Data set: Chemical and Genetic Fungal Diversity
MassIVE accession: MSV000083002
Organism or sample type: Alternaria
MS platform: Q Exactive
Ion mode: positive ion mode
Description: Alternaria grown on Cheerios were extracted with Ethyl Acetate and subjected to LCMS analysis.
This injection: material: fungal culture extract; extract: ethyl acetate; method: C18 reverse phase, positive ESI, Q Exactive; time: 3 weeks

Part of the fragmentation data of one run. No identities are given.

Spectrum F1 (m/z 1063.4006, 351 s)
**high** 419.1739
**mid** 392.0649 420.1766 448.1272

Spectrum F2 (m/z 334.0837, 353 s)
**high** 270.0415 288.0520 293.0574 311.0679 334.0832
**mid** 158.9734 252.0300 289.0540 293.9923 294.0603
**low** 123.0437 163.1113 176.9841 271.0443

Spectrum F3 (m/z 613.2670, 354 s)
**high** 406.0932 459.2054 613.2672
**mid** 119.0854 198.1125 230.0743 270.0418 288.0527 376.0821 378.0974 384.1363 407.0975 416.1649 429.1955

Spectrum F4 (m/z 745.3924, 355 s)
**high** 333.0886 385.2339 392.0651 448.1277
**mid** 177.0517 286.0602 318.2991 336.0029 377.1510 383.2183 393.0681 420.2058 449.1314 500.2678

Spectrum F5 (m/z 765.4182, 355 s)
**high** 212.9712 230.9818 286.0602 311.0678 312.0755 392.0652 448.1277 507.2625 568.3149
**mid** 287.0423 310.0586 324.0759 341.0783 508.2697

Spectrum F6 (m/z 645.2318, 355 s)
**high** 392.0652 448.1277
**mid** 336.0029 345.0156 374.0549 393.0681 449.1307

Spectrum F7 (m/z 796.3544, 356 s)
**high** 307.0126 335.0074 378.1348 391.0698 392.0659 448.1275 599.2520
**mid** 318.2990 336.0033 393.0682 432.0961 449.1304 516.1663 600.2549

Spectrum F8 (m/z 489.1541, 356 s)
**high** 336.0027 392.0648 448.1273
**mid** 345.0154 374.0546 393.0677 449.1303

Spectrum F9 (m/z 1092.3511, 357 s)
**high** 392.0648 448.1273
**mid** 336.0026 345.0153 393.0677 449.1302
**low** 374.0546

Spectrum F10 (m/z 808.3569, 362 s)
**high** 392.0652 448.1276
**mid** 336.0031 391.0700 393.0679 449.1305 579.2253
**low** 307.0122 345.0158

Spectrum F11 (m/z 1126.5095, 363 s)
**high** 313.0597 325.0595 334.1577 335.1653 392.0651 408.1943 448.1276 605.2991
**mid** 212.9709 230.9817 310.0599 336.0029 365.0541 767.3502

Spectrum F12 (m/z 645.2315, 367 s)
**high** 392.0651 448.1275
**mid** 336.0028 345.0151 393.0681 449.1304
**low** 374.0544 376.0473

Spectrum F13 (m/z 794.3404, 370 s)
**high** 392.0657 448.1276 597.2366
**mid** 307.0130 335.0067 336.0031 345.0150 391.0701 393.0683 449.1310 482.1610 528.1669 598.2397 794.3514

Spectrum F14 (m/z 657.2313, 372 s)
**high** 392.0651 448.1275
**mid** 336.0027 345.0153 393.0679 449.1304
**low** 460.1283

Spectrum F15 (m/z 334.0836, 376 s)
**high** 270.0415 288.0520 293.0574 311.0679 334.0834
**mid** 158.9734 163.1112 176.9838 252.0300 271.0443 289.0542 294.0602
**low** 123.0439

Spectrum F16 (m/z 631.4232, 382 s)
**high** 281.1415 335.1880 353.1986 376.2144
**mid** 263.1306 317.1776 336.1912
**low** 304.1571

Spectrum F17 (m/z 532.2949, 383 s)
**high** 281.1415 317.1774 335.1882 353.1987 376.2144
**mid** 195.0022 263.1307 272.0796 304.1580 336.1912 358.2041 392.2180

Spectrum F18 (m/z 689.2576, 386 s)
**high** 392.0651 404.0651 448.1275 492.1538
**mid** 336.0028 348.0027 393.0682 405.0721 406.0797 436.0914 449.1306 460.1275 461.1346 493.1566

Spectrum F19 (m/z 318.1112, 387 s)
**high** 272.0797 290.0902 295.0955
**mid** 60.0437 121.0645 254.0688 273.0833 277.0855 318.1131
**low** 313.1057

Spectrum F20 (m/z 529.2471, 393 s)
**high** 119.0853 332.1422 373.1686
**mid** 55.9346 90.9474 270.0413 284.1209 288.0514 289.0874 303.1028 328.1107 330.1266 333.1461 374.1730

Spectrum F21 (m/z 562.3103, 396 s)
**high** 177.0518 184.0729 365.2075
**mid** 134.0446 220.0937 366.2107

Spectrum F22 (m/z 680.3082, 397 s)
**high** 412.1555 465.1303 609.2595 680.3076
**mid** 288.0519 336.0762 364.0710 421.1406 438.1428 440.1874 447.1182 466.1334 610.2626 637.2907

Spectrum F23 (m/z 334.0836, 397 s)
**high** 270.0416 288.0522 293.0575 311.0681 334.0837
**mid** 158.9736 163.1113 176.9842 252.0299 289.0539 294.0603
**low** 81.0697 121.1008 271.0442

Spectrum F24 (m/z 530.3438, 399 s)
**high** 220.0939 333.1461 333.2389 530.3461
**mid** 200.1642 201.1673 221.0973 332.1422 334.2418 373.1678 374.1703

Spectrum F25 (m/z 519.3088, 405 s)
**high** 69.0698 81.0697 83.0853 93.0696 95.0853 107.0853 109.1009 121.1009 123.1165 135.1166 147.1164 149.1322 161.1320 519.3130

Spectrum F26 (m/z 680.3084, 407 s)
**high** 412.1556 438.1431 465.1304 609.2595 637.2916 680.3043
**mid** 288.0515 336.0755 364.0708 421.1407 440.1884 442.2021 466.1336 610.2631

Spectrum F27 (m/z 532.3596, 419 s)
**high** 220.0939 335.2546 532.3610
**mid** 336.2580
**low** 221.0969

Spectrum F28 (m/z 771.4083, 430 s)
**high** 392.0653 448.1278 574.3046
**mid** 281.0576 336.0031 351.0989 377.2000 393.0683 449.1307 575.3074
**low** 337.0845 345.0156 352.1923 487.2235

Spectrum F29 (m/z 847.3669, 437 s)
**high** 392.0652 448.1276 476.1225
**mid** 201.1633 336.0028 345.0165 393.0680 432.0963 449.1324 606.2363
**low** 374.0553 650.2635

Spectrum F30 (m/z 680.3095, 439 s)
**high** 412.1553 438.1432 465.1304 609.2595 637.2911 680.3090
**mid** 270.0414 336.0752 364.0704 421.1408 440.1877 447.1165 466.1326 610.2617

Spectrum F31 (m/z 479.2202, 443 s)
**high** 394.1668 412.1782 435.1941
**mid** 281.2658 413.1810 430.1883 436.1981 456.2053
**low** 395.1713

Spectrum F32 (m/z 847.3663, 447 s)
**high** 392.0651 448.1277 476.1223
**mid** 201.1633 336.0029 345.0161 350.0549 393.0679 432.0962 449.1320 606.2370
**low** 175.1476 374.0550 650.2626

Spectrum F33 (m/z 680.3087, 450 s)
**high** 412.1557 438.1431 465.1305 609.2596 637.2910 680.3085
**mid** 270.0417 288.0519 364.0707 421.1409 440.1880 442.2030 466.1331 610.2625

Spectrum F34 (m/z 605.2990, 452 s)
**high** 212.9712 226.9505 230.9818 253.9977 270.0414 288.0520 310.0602 312.0513 313.0597 325.0595 334.1578
**mid** 256.9975 293.0571 605.2966

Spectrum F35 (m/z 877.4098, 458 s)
**high** 336.0746 364.0699 392.0647 412.1543 438.1430 448.1270 465.1304 483.2056 609.2593 637.2902 662.2989 680.3083 681.3100
**mid** 607.2455

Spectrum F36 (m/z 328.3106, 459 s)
**high** 62.0600
**mid** 63.0634 310.2798
**low** 69.0697 328.3103

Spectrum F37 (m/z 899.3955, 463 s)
**high** 412.1554 438.1429 465.1304 609.2596 610.2623 637.2906 680.3086
**mid** 364.0702 421.1406 440.1879 442.2029 466.1333 681.3116 899.3943

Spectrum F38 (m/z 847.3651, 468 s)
**high** 392.0653 448.1277 476.1227
**mid** 201.1633 336.0029 393.0681 432.0962 449.1316 606.2378 650.2637
**low** 175.1476 345.0158

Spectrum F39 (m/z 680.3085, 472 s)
**high** 412.1555 438.1432 465.1304 609.2594 637.2909 680.3086
**mid** 336.0756 364.0704 421.1408 440.1879 442.2024 466.1335 483.2054 610.2626

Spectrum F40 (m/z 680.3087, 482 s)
**high** 412.1556 438.1429 465.1304 609.2595 637.2911 680.3084
**mid** 270.0415 336.0757 364.0706 421.1404 440.1880 442.2029 466.1330 610.2627

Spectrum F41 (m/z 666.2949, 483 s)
**high** 412.1560 424.1278 451.1149 595.2449 623.2753 666.2944
**mid** 147.1165 350.0547 398.1400 407.1254 433.1008 434.1117 452.1178 596.2479

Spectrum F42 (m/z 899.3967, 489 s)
**high** 412.1555 438.1427 465.1304 609.2595 610.2626 637.2909 680.3085
**mid** 364.0703 421.1404 440.1876 442.2027 466.1330 681.3111 899.3991

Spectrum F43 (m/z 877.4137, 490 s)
**high** 336.0753 364.0703 392.0646 412.1555 438.1429 448.1271 465.1304 483.2051 607.2439 609.2592 662.2984 680.3082 681.3107
**mid** 637.2906

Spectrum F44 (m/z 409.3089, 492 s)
**high** 69.0698 71.0490 83.0853 409.3116
**mid** 57.0700 81.0697 95.0853 123.1165 173.0956 189.0906 265.1575 267.1736 269.1906 391.2986

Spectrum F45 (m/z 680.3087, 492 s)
**high** 412.1557 438.1430 465.1304 609.2596 610.2628 637.2910 680.3091
**mid** 364.0705 421.1404 440.1877 442.2025 448.1263 466.1332 483.2048

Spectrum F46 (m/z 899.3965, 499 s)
**high** 412.1555 438.1427 465.1303 609.2593 610.2622 637.2910 680.3085
**mid** 364.0704 421.1403 440.1871 442.2026 466.1331 681.3110 899.3933

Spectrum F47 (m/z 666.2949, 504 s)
**high** 412.1554 424.1271 451.1148 525.3901 595.2447 623.2751 666.2915
**mid** 60.0454 398.1397 407.1244 433.1021 452.1177 526.3935 596.2477

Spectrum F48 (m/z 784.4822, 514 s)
**high** 184.0728
**mid** 86.0961 124.9371 185.0764 461.2024 784.4784
**low** 124.9995 142.9477 479.2128

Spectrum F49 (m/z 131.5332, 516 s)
**high** 88.0040 97.0093 111.0199 112.0176
**mid** 86.0962 87.0037 89.0017 98.0070 100.0142 115.9637 120.0250

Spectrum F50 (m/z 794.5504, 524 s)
**high** 220.0938 319.2232 597.4469 598.4504 794.5505
**mid** 184.0728 320.2268 579.4357
**low** 81.0697 221.0972

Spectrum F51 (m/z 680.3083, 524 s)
**high** 412.1556 438.1431 465.1303 609.2594 637.2909 680.3090
**mid** 270.0417 364.0706 421.1404 440.1874 442.2027 447.1175 466.1334 610.2623

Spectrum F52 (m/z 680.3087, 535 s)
**high** 412.1555 465.1303 609.2593 637.2907 680.3083
**mid** 270.0416 288.0518 364.0703 421.1407 438.1426 440.1880 442.2024 466.1330 610.2623

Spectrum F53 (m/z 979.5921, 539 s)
**high** 537.3016 699.3522 979.5917
**mid** 365.1038 538.3050 700.3554 817.5396
**low** 203.0519 259.0779 347.0932 421.1301

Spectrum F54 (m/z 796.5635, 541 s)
**high** 184.0728 220.0938 599.4625
**mid** 86.0961 261.2206 321.2389 600.4658 796.5634
**low** 81.0697 95.0853 124.9995

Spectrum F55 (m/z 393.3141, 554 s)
**high** 57.0700 69.0698 83.0853 149.0230 267.1736 268.1811 375.3032 393.3110
**mid** 81.0697 95.0853 150.0263 182.1174 227.1424 249.1631

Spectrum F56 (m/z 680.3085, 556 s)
**high** 412.1555 465.1304 609.2593 637.2905 680.3085
**mid** 270.0415 336.0756 364.0702 421.1406 438.1427 440.1877 442.2028 466.1328 610.2626

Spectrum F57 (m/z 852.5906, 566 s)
**high** 220.0938 655.4881 656.4916 852.5912
**mid** 319.2233 375.2491

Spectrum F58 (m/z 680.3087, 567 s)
**high** 412.1556 438.1432 465.1304 609.2596 637.2910 680.3092
**mid** 270.0417 288.0522 364.0708 421.1406 440.1877 447.1173 466.1336 610.2626

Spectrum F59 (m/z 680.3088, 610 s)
**high** 412.1558 465.1304 609.2595 637.2909 680.3085
**mid** 270.0414 336.0756 364.0706 421.1405 438.1432 440.1879 447.1175 466.1325 610.2633

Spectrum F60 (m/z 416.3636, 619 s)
**high** 150.0672 151.0750 191.1062 416.3636
**mid** 152.0824
**low** 164.0827 177.0905

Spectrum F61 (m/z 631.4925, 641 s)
**high** 418.2491 474.3117 530.3744 586.4363
**mid** 362.1867 419.2527 475.3148 531.3774 587.4402 631.4881
**low** 57.0701 306.1240 319.2236

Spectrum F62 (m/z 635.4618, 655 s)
**high** 495.4156 635.4618
**mid** 163.0360
**low** 496.4189

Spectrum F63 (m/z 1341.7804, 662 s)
**high** 412.1558 430.1659 483.2057 484.2129 501.2159 502.2234 525.2401 769.3813 823.4309 841.4401 869.4716 894.4789 912.4905 913.4957

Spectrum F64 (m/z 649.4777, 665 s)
**high** 495.4157 649.4775
**mid** 177.0517 496.4192

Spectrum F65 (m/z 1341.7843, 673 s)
**high** 412.1555 430.1659 483.2058 484.2129 485.2173 501.2158 502.2224 525.2393 823.4318 841.4394 842.4435 894.4793 912.4908 913.4940

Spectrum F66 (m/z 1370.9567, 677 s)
**high** 439.2014 495.2641 496.2675 551.3267 607.3888 663.4507 664.4543
**mid** 383.1389 440.2049 552.3301 608.3922 708.5079

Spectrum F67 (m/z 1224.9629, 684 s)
**high** 306.2780 324.2884 439.2016 495.2642 551.3269 607.3889
**mid** 282.2782 300.2886 307.2835 383.1392 496.2676 663.4507
**low** 552.3299 608.3928

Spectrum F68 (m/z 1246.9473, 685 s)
**high** 584.4991 685.4326
**mid** 585.5024 686.4380

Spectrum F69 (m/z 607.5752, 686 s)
**high** 327.0768 383.1395 439.2018 495.2645 496.2679 551.3273
**mid** 57.0701 306.2781 384.1428 440.2053 552.3309
**low** 194.1171

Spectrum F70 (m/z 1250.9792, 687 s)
**high** 306.2781 308.2937 324.2885 439.2016 495.2642 551.3269 607.3890
**mid** 307.2832 326.3042 383.1393 496.2674 552.3300 663.4510
**low** 608.3922

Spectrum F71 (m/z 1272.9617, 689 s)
**high** 610.5140
**mid** 611.5174 685.4319
**low** 686.4341

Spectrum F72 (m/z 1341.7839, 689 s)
**high** 412.1557 430.1662 484.2130 501.2160 502.2230 525.2399 823.4304 841.4397 869.4716 894.4799 912.4907 913.4933
**mid** 495.2642 697.3109

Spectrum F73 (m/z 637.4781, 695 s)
**high** 497.4315 637.4772
**mid** 163.0360 498.4327

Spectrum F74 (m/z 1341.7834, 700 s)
**high** 410.1396 412.1555 430.1664 484.2129 501.2160 502.2230 525.2398 823.4308 841.4401 869.4716 894.4798 912.4908
**mid** 465.1307 697.3111

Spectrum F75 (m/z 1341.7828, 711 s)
**high** 410.1390 412.1555 430.1661 483.2061 484.2127 501.2158 502.2230 525.2396 697.3110 823.4318 841.4396 869.4714 894.4786 912.4905

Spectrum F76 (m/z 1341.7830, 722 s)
**high** 412.1557 430.1663 484.2128 501.2158 502.2231 525.2394 823.4302 841.4399 869.4714 894.4796 912.4907 913.4932
**mid** 483.2056 697.3106

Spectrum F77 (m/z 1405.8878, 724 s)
**high** 1405.8835
**mid** 347.0934 509.1455 567.1870 843.3936 845.4080 846.4116 847.4222 1123.6337 1124.6372 1125.6465
**low** 519.2908 521.3062 844.3969

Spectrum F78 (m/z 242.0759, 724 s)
**high** 106.9503 200.1175 242.0760
**mid** 139.1111 184.8876
**low** 168.0573 174.9375

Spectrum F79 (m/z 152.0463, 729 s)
**high** 88.0039 111.0197 112.0173
**mid** 89.0015 100.0137 115.9635
**low** 78.9985 138.9794

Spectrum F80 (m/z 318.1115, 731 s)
**high** 272.0798 290.0903 295.0956
**mid** 254.0688 273.0831 277.0848 318.1118
**low** 236.0573 313.1064

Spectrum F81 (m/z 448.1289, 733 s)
**high** 336.0026 392.0651 448.1277
**mid** 345.0158 374.0560 384.0255 393.0677
**low** 278.9814 350.0547

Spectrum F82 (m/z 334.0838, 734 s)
**high** 270.0415 288.0520 293.0573 311.0678 334.0838
**mid** 158.9734 176.9839 252.0299 271.0443 287.0557 289.0549 294.0600

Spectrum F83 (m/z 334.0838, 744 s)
**high** 270.0416 288.0521 293.0575 311.0680
**mid** 158.9735 252.0304 271.0447 289.0551 294.0605 334.0839
**low** 176.9841

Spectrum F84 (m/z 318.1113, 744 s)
**high** 244.8594 253.8801 254.8436 272.0799 272.8541 276.8963 290.0905 295.0955
**mid** 197.8903 215.9008 254.0687 267.8968 277.8578 295.8655
